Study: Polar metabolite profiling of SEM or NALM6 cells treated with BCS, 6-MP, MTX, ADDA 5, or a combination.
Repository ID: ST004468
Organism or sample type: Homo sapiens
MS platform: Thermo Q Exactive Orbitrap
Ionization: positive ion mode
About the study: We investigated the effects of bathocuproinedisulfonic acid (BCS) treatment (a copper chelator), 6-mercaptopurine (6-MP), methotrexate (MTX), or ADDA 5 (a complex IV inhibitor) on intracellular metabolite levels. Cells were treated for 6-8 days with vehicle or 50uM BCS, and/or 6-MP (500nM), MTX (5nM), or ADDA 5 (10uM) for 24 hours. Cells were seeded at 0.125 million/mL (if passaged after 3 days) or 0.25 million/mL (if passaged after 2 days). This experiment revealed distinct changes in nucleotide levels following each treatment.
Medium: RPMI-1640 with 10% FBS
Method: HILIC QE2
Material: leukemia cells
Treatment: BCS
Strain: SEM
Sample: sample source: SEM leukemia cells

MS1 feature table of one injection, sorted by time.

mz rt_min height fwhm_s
180.113 8.72 2.8e5 53
460.203 8.72 1.9e5 40
258.083 8.72 1.9e5 9
306.129 8.72 1.9e5 13
294.109 8.75 6.2e5 12
258.128 8.75 4.0e5 15
135.095 8.75 3.1e5 12
416.997 8.75 1.6e5 15
296.097 8.77 1.1e6 23
124.999 8.77 9.7e5 10
88.076 8.77 8.7e5 120
289.237 8.77 4.9e5 761
86.096 8.77 2.8e5 13
432.143 8.77 2.1e5 10
244.093 8.77 1.5e5 16
184.073 8.79 1.4e6 16
319.063 8.79 8.6e5 34
159.076 8.79 6.8e5 16
259.107 8.79 5.5e5 16
199.060 8.79 3.3e5 25
355.022 8.79 3.1e5 18
98.984 8.79 2.7e5 16
211.019 8.79 1.5e5 9
380.167 8.79 1.3e5 21
280.091 8.82 1.0e6 15
666.131 8.82 4.5e5 12
141.999 8.82 3.0e5 16
71.073 8.82 1.6e5 7
161.096 8.82 1.4e5 19
129.066 8.84 8.2e5 13
213.048 8.84 3.2e5 28
363.069 8.84 2.4e5 10
314.097 8.84 1.6e5 12
168.077 8.84 1.5e5 13
233.113 8.84 1.5e5 16
164.055 8.84 1.3e5 12
110.071 8.87 1.0e6 22
408.113 8.87 9.1e5 25
405.208 8.87 4.1e5 16
309.129 8.87 3.3e5 15
322.113 8.87 3.0e5 13
429.124 8.87 2.3e5 19
266.065 8.87 1.9e5 6
414.059 8.87 1.9e5 12
284.076 8.87 1.8e5 13
390.059 8.89 1.2e6 19
164.085 8.89 5.0e5 22
395.015 8.89 3.8e5 21
282.081 8.89 2.4e5 48
582.988 8.89 2.4e5 16
189.196 8.89 2.4e5 28
406.097 8.89 2.2e5 16
164.091 8.89 2.1e5 18
281.097 8.89 1.9e5 15
297.057 8.89 1.8e5 13
345.076 8.89 1.7e5 18
285.105 8.89 1.7e5 7
358.072 8.89 1.5e5 22
334.124 8.92 1.0e6 12
293.086 8.92 9.8e5 32
380.081 8.92 8.0e5 15
343.076 8.92 2.3e5 21
345.091 8.92 1.9e5 16
428.093 8.92 1.8e5 7
380.118 8.92 1.3e5 21
223.092 8.94 6.3e5 12
207.097 8.94 5.0e5 15
323.107 8.94 3.6e5 21
122.071 8.94 3.1e5 26
353.118 8.94 3.1e5 18
379.097 8.94 2.8e5 15
165.066 8.94 2.3e5 19
194.052 8.94 2.3e5 10
258.080 8.94 1.8e5 18
401.068 8.94 1.6e5 19
425.129 8.94 1.3e5 10
232.042 8.97 8.1e5 13
391.097 8.97 7.0e5 10
419.081 8.97 6.6e5 16
72.081 8.97 3.6e5 16
119.045 8.97 3.5e5 13
383.011 8.97 2.7e5 10
379.086 8.97 2.7e5 19
351.102 8.97 2.4e5 44
329.145 8.97 2.3e5 16
407.129 8.97 1.9e5 28
386.118 8.97 1.8e5 25
379.134 8.97 1.5e5 31
194.117 8.97 1.3e5 32
389.019 8.97 1.3e5 9
355.067 8.99 8.4e5 29
265.111 8.99 8.3e5 28
248.035 8.99 4.7e5 9
339.108 8.99 4.4e5 7
177.087 8.99 4.2e5 44
123.040 8.99 3.9e5 23
73.789 8.99 2.2e5 15
370.051 8.99 1.6e5 10
352.123 8.99 1.6e5 25
410.117 8.99 1.5e5 16
445.108 8.99 1.3e5 16
181.097 9.02 9.0e5 28
164.067 9.02 2.0e5 21
374.129 9.04 3.1e5 12
243.097 9.06 7.5e5 23
686.096 9.06 3.8e5 10
428.036 9.06 3.3e5 10
332.561 9.06 3.3e5 12
211.108 9.06 2.3e5 26
279.118 9.06 1.4e5 10
524.057 9.06 1.3e5 9
123.055 9.09 9.1e5 16
136.062 9.09 8.2e5 16
73.790 9.09 6.0e5 10
542.069 9.09 2.7e5 10
73.901 9.09 1.5e5 6
420.318 9.09 1.4e5 16
110.027 9.11 4.8e5 15
626.977 9.11 3.0e5 20
85.052 9.11 2.6e5 7
345.077 9.11 1.8e5 10
293.145 9.11 1.8e5 9
399.250 9.11 1.5e5 32
172.141 9.11 1.5e5 25
389.064 9.11 1.4e5 9
437.092 9.14 8.2e5 16
130.042 9.14 7.1e5 16
147.067 9.14 7.0e5 13
236.076 9.14 6.7e5 13
183.040 9.14 5.9e5 16
169.058 9.14 4.5e5 15
147.056 9.14 2.8e5 9
456.058 9.14 2.8e5 18
950.931 9.14 2.6e5 7
789.128 9.14 2.2e5 10
412.098 9.14 2.0e5 19
706.128 9.14 1.9e5 13
335.090 9.14 1.9e5 26
951.042 9.14 1.6e5 9
147.081 9.16 1.7e6 18
251.036 9.16 4.4e5 10
80.049 9.16 3.7e5 15
167.048 9.16 3.4e5 15
136.112 9.16 3.1e5 120
486.071 9.16 2.3e5 16
190.050 9.16 2.1e5 22
127.022 9.16 1.9e5 13
118.050 9.16 1.3e5 13
239.149 9.16 1.3e5 32
148.004 9.19 4.7e5 15
108.011 9.19 3.4e5 7
75.031 9.19 2.3e5 12
201.050 9.21 1.3e6 15
171.138 9.21 1.0e6 762
153.030 9.21 4.5e5 12
85.052 9.21 4.5e5 12
235.634 9.21 2.7e5 7
507.126 9.21 1.9e5 12
82.065 9.21 1.8e5 12
306.263 9.21 1.7e5 40
436.108 9.21 1.5e5 10
219.061 9.23 9.3e5 20
222.061 9.23 4.1e5 19
531.157 9.23 1.6e5 16
81.045 9.23 1.5e5 34
95.013 9.26 1.2e6 19
130.011 9.26 7.2e5 18
147.030 9.26 6.6e5 10
130.058 9.26 6.2e5 18
130.090 9.26 5.9e5 13
147.124 9.26 5.2e5 13
147.097 9.26 2.4e5 10
209.077 9.28 1.1e6 22
368.081 9.28 6.3e5 18
416.067 9.28 4.9e5 20
473.119 9.28 3.1e5 12
147.090 9.28 3.0e5 7
255.016 9.28 2.8e5 16
194.066 9.31 1.1e6 18
551.073 9.31 5.4e5 22
144.982 9.31 4.4e5 42
365.082 9.31 4.2e5 18
350.119 9.31 3.9e5 23
365.104 9.31 3.6e5 15
394.078 9.31 3.2e5 15
377.085 9.31 2.5e5 20
159.029 9.31 2.4e5 15
269.106 9.31 2.3e5 25
463.119 9.31 2.2e5 28
474.082 9.31 2.0e5 13
213.159 9.31 1.9e5 57
191.164 9.31 1.6e5 42
311.050 9.33 1.0e6 13
375.040 9.33 9.8e5 23
265.103 9.33 5.1e5 29
133.055 9.33 5.0e5 10
237.006 9.33 3.2e5 18
296.051 9.33 2.2e5 16
376.086 9.33 2.1e5 13
350.108 9.33 2.1e5 19
406.097 9.33 2.0e5 19
367.097 9.33 1.9e5 18
348.092 9.33 1.8e5 16
150.027 9.33 1.7e5 53
208.081 9.33 1.6e5 10
195.123 9.33 1.5e5 45
380.118 9.33 1.4e5 15
141.018 9.36 1.7e6 20
129.018 9.36 1.3e6 18
378.083 9.36 9.5e5 16
90.055 9.36 8.7e5 12
493.110 9.36 7.7e5 12
267.061 9.36 7.5e5 13
363.114 9.36 5.1e5 15
158.154 9.36 4.9e5 23
361.182 9.36 4.4e5 13
517.130 9.36 4.2e5 16
209.055 9.36 3.2e5 15
344.072 9.36 3.1e5 18
223.071 9.36 2.4e5 12
348.103 9.36 2.2e5 16
344.097 9.36 2.1e5 28
375.102 9.36 2.0e5 18
343.075 9.36 2.0e5 16
458.086 9.36 1.9e5 12
204.087 9.36 1.9e5 16
144.029 9.36 1.8e5 12
363.102 9.36 1.6e5 19
400.098 9.36 1.5e5 6
124.039 9.36 1.5e5 15
165.066 9.36 1.4e5 15
88.039 9.38 1.4e6 12
360.060 9.38 1.3e6 19
227.066 9.38 1.3e6 10
197.056 9.38 9.9e5 12
74.024 9.38 9.5e5 12
157.061 9.38 8.1e5 13
381.113 9.38 6.4e5 22
666.131 9.38 6.4e5 16
134.058 9.38 5.9e5 9
318.081 9.38 4.7e5 15
433.092 9.38 3.4e5 22
177.066 9.38 3.3e5 15
70.029 9.38 2.3e5 10
492.114 9.38 2.1e5 10
307.065 9.38 1.8e5 18
435.019 9.38 1.7e5 12
274.055 9.38 1.7e5 26
151.050 9.38 1.6e5 7
228.050 9.38 1.6e5 12
452.103 9.38 1.6e5 12
319.076 9.38 1.6e5 10
322.113 9.38 1.5e5 13
448.119 9.38 1.4e5 10
426.123 9.38 1.3e5 13
166.071 9.41 1.2e6 15
291.082 9.41 1.1e6 15
199.021 9.41 1.0e6 13
351.043 9.41 8.8e5 13
232.042 9.41 8.4e5 12
393.102 9.41 8.0e5 15
136.060 9.41 7.9e5 10
382.042 9.41 7.9e5 13
433.108 9.41 6.8e5 18
429.059 9.41 6.7e5 13
113.023 9.41 4.0e5 18
320.060 9.41 3.4e5 9
264.084 9.41 3.2e5 7
234.060 9.41 3.0e5 26
181.061 9.41 2.9e5 15
320.108 9.41 2.8e5 15
217.082 9.41 2.8e5 16
305.049 9.41 2.7e5 7
201.087 9.41 2.6e5 19
111.008 9.41 2.4e5 26
342.102 9.41 2.2e5 22
205.034 9.41 2.2e5 13
323.060 9.41 2.2e5 13
434.093 9.41 2.0e5 22
415.097 9.41 1.9e5 22
375.091 9.41 1.8e5 20
393.113 9.41 1.8e5 15
271.092 9.41 1.7e5 15
373.036 9.41 1.3e5 12
188.055 9.43 1.5e6 10
303.082 9.43 1.4e6 12
537.041 9.43 1.2e6 12
190.071 9.43 1.0e6 13
339.103 9.43 9.9e5 15
264.071 9.43 8.5e5 16
296.097 9.43 8.5e5 10
364.123 9.43 8.3e5 20
364.098 9.43 7.8e5 9
86.060 9.43 7.2e5 12
87.044 9.43 7.0e5 10
204.044 9.43 6.1e5 18
213.087 9.43 5.7e5 16
155.045 9.43 5.5e5 13
295.113 9.43 5.0e5 23
206.066 9.43 4.9e5 18
259.092 9.43 4.8e5 18
340.087 9.43 4.8e5 13
276.998 9.43 4.5e5 15
324.092 9.43 4.3e5 19
134.045 9.43 4.0e5 7
101.060 9.43 4.0e5 15
272.087 9.43 3.9e5 15
421.107 9.43 3.6e5 13
385.069 9.43 3.5e5 12
312.092 9.43 3.4e5 10
230.027 9.43 3.4e5 13
352.086 9.43 3.4e5 20
447.104 9.43 3.3e5 13
218.066 9.43 3.1e5 19
344.058 9.43 3.0e5 13
170.045 9.43 3.0e5 10
315.081 9.43 3.0e5 18
195.076 9.43 3.0e5 19
323.079 9.43 2.9e5 18
359.108 9.43 2.8e5 20
270.054 9.43 2.7e5 26
386.118 9.43 2.7e5 16
399.012 9.43 2.7e5 10
214.032 9.43 2.6e5 18
366.102 9.43 2.5e5 10
285.070 9.43 2.5e5 16
189.087 9.43 2.5e5 16
346.113 9.43 2.5e5 16
175.043 9.43 2.4e5 9
262.103 9.43 2.3e5 10
187.024 9.43 2.3e5 7
171.029 9.43 2.3e5 10
349.087 9.43 2.3e5 20
163.050 9.43 2.2e5 9
289.054 9.43 2.1e5 16
413.064 9.43 2.1e5 13
396.113 9.43 2.1e5 12
286.055 9.43 2.1e5 18
189.050 9.43 2.0e5 16
211.071 9.43 1.9e5 10
301.066 9.43 1.9e5 42
404.129 9.43 1.9e5 12
258.054 9.43 1.8e5 20
252.071 9.43 1.7e5 13
312.082 9.43 1.7e5 12
345.092 9.43 1.7e5 16
335.108 9.43 1.7e5 12
143.034 9.43 1.7e5 15
390.102 9.43 1.6e5 13
451.119 9.43 1.6e5 18
378.102 9.43 1.5e5 20
113.035 9.43 1.5e5 10
272.076 9.43 1.5e5 9
343.113 9.43 1.4e5 9
155.034 9.43 1.4e5 12
231.061 9.45 1.3e6 7
185.056 9.45 1.1e6 18
172.060 9.45 9.9e5 12
178.071 9.45 8.9e5 12
316.065 9.45 7.5e5 13
214.071 9.45 6.4e5 18
301.052 9.45 6.1e5 7
361.085 9.45 6.0e5 10
221.077 9.45 5.7e5 18
128.034 9.45 5.1e5 23
160.060 9.45 5.0e5 13
415.081 9.45 4.8e5 22
345.043 9.45 4.4e5 15
249.071 9.45 4.0e5 9
213.049 9.45 3.3e5 10
100.076 9.45 2.8e5 12
127.039 9.45 2.6e5 19
124.063 9.45 2.4e5 18
164.055 9.45 2.4e5 16
377.118 9.45 2.3e5 20
346.062 9.45 2.1e5 12
365.118 9.45 2.0e5 15
242.066 9.45 1.8e5 18
246.108 9.45 1.7e5 9
407.129 9.45 1.6e5 7
424.108 9.45 1.5e5 9
290.098 9.48 1.3e6 9
391.097 9.48 1.1e6 12
281.061 9.48 4.4e5 18
248.124 9.48 3.5e5 22
360.092 9.48 2.1e5 20
302.098 9.50 1.2e6 15
508.110 9.50 7.4e5 6
369.053 9.50 4.5e5 7
203.114 9.50 4.0e5 12
119.086 9.50 3.2e5 325
119.090 9.50 2.6e5 51
222.097 9.50 2.6e5 20
200.055 9.50 2.5e5 16
182.165 9.50 1.5e5 13
355.067 9.53 9.7e5 9
338.119 9.53 9.3e5 9
232.093 9.53 5.2e5 15
241.081 9.53 4.8e5 13
239.139 9.53 2.1e5 22
